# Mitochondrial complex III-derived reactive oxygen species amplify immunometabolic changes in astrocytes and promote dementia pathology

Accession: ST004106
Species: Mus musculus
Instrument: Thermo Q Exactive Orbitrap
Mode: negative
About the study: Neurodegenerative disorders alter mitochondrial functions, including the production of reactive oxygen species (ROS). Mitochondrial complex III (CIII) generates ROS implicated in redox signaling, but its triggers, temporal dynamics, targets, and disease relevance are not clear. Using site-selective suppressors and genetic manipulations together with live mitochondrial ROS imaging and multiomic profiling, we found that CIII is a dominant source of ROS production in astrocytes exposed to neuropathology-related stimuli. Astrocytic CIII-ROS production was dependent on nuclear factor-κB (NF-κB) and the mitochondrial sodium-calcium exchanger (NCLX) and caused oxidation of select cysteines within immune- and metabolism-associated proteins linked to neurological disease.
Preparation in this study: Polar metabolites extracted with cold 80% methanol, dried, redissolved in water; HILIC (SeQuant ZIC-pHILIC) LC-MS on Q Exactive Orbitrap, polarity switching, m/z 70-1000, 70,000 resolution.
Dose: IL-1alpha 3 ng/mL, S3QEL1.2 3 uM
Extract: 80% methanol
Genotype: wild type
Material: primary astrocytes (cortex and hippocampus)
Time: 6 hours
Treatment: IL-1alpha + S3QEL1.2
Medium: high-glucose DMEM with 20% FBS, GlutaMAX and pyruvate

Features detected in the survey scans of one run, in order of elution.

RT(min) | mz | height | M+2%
14.16 | 175.998 | 9.9e4 | -
14.16 | 234.914 | 9.0e4 | -
14.16 | 271.057 | 8.3e4 | -
14.16 | 195.906 | 6.6e4 | -
14.16 | 410.880 | 6.2e4 | -
14.16 | 238.981 | 6.0e4 | -
14.16 | 456.846 | 5.2e4 | -
14.16 | 272.924 | 4.2e4 | -
14.16 | 472.963 | 4.1e4 | -
14.16 | 296.869 | 3.5e4 | -
14.16 | 396.854 | 3.5e4 | -
14.16 | 436.827 | 3.2e4 | -
14.16 | 312.891 | 3.0e4 | -
14.19 | 289.068 | 3.2e5 | -
14.19 | 261.073 | 1.1e5 | -
14.19 | 298.931 | 1.1e5 | -
14.19 | 387.045 | 7.0e4 | -
14.19 | 280.909 | 5.7e4 | -
14.19 | 276.895 | 5.3e4 | -
14.19 | 114.936 | 3.9e4 | -
14.19 | 374.986 | 3.7e4 | -
14.19 | 408.891 | 3.5e4 | -
14.19 | 238.910 | 3.3e4 | -
14.21 | 260.976 | 8.6e4 | -
14.21 | 276.937 | 6.6e4 | -
14.21 | 476.820 | 3.7e4 | -
14.21 | 352.861 | 3.4e4 | -
14.21 | 296.894 | 2.9e4 | -
14.23 | 139.040 | 5.1e4 | -
14.23 | 121.041 | 3.2e4 | -
14.25 | 186.965 | 8.3e4 | -
14.25 | 457.050 | 7.2e4 | -
14.25 | 384.885 | 5.3e4 | -
14.25 | 229.046 | 4.6e4 | -
14.25 | 288.950 | 3.3e4 | -
14.27 | 247.057 | 1.8e5 | -
14.27 | 535.084 | 1.8e5 | -
14.27 | 322.929 | 1.3e5 | -
14.27 | 286.934 | 8.9e4 | -
14.27 | 362.929 | 4.7e4 | -
14.27 | 228.921 | 3.9e4 | -
14.30 | 384.911 | 8.4e4 | -
14.30 | 156.936 | 5.3e4 | -
14.30 | 263.958 | 5.2e4 | -
14.30 | 188.957 | 5.1e4 | -
14.30 | 387.034 | 3.9e4 | -
14.30 | 245.951 | 3.3e4 | -
14.30 | 210.972 | 2.9e4 | -
14.34 | 246.941 | 2.4e5 | -
14.34 | 394.924 | 2.0e5 | -
14.34 | 336.877 | 7.0e4 | -
14.34 | 264.956 | 6.6e4 | -
14.34 | 119.025 | 4.1e4 | -
14.34 | 292.914 | 3.8e4 | -
14.34 | 141.056 | 3.4e4 | -
14.34 | 384.900 | 2.9e4 | -
14.36 | 148.964 | 3.4e5 | -
14.36 | 286.924 | 1.4e5 | -
14.36 | 138.980 | 1.0e5 | -
14.36 | 300.950 | 8.8e4 | -
14.36 | 376.913 | 8.7e4 | -
14.36 | 198.908 | 7.5e4 | -
14.36 | 624.889 | 4.8e4 | -
14.36 | 227.015 | 4.6e4 | -
14.36 | 256.970 | 4.5e4 | -
14.36 | 264.906 | 4.2e4 | -
14.36 | 412.860 | 3.2e4 | -
14.38 | 442.017 | 1.3e5 | -
14.38 | 178.922 | 1.3e5 | -
14.38 | 504.944 | 7.6e4 | -
14.38 | 267.900 | 7.6e4 | -
14.38 | 306.899 | 5.3e4 | -
14.38 | 178.930 | 4.5e4 | -
14.38 | 72.009 | 2.8e4 | -
14.40 | 324.909 | 2.7e5 | -
14.40 | 96.956 | 8.9e4 | -
14.40 | 344.877 | 3.2e4 | -
14.42 | 252.960 | 1.5e5 | -
14.42 | 282.971 | 1.0e5 | -
14.42 | 240.977 | 9.0e4 | -
14.42 | 342.920 | 7.8e4 | -
14.42 | 187.025 | 7.0e4 | -
14.42 | 194.940 | 4.8e4 | -
14.42 | 114.936 | 4.4e4 | -
14.42 | 182.045 | 4.2e4 | -
14.42 | 216.013 | 3.3e4 | -
14.42 | 262.093 | 3.0e4 | -
14.42 | 586.933 | 3.0e4 | -
14.45 | 75.009 | 3.8e5 | -
14.45 | 700.880 | 1.3e5 | -
14.45 | 246.932 | 1.3e5 | -
14.45 | 264.930 | 1.2e5 | -
14.45 | 96.963 | 8.2e4 | -
14.45 | 269.950 | 6.3e4 | -
14.45 | 370.969 | 6.0e4 | -
14.45 | 722.861 | 5.8e4 | -
14.45 | 374.853 | 3.2e4 | -
14.45 | 270.948 | 3.1e4 | -
14.47 | 336.858 | 3.4e5 | -
14.47 | 602.909 | 2.7e5 | 9
